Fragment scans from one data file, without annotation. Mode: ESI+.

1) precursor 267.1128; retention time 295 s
DOMINANT (> 33 %): m/z 150.0551
INTERMEDIATE (8–33 %): m/z 132.0445

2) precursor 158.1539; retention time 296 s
DOMINANT (> 33 %): m/z 158.1540
INTERMEDIATE (8–33 %): m/z 102.0914

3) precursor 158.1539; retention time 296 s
DOMINANT (> 33 %): m/z 158.1539, 158.0967, 158.0811

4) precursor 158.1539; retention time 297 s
DOMINANT (> 33 %): m/z 158.1539

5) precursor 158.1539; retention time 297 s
DOMINANT (> 33 %): m/z 158.1539, 112.0757

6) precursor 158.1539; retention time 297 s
DOMINANT (> 33 %): m/z 158.1540
INTERMEDIATE (8–33 %): m/z 112.0757

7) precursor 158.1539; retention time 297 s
DOMINANT (> 33 %): m/z 158.1539
INTERMEDIATE (8–33 %): m/z 112.0756

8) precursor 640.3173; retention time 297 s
DOMINANT (> 33 %): m/z 640.3164, 99.0440

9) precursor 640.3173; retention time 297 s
DOMINANT (> 33 %): m/z 640.3167, 99.0440

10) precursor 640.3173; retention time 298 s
DOMINANT (> 33 %): m/z 99.0441

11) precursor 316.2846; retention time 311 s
DOMINANT (> 33 %): m/z 316.2846

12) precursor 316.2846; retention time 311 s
DOMINANT (> 33 %): m/z 316.2847, 60.0444
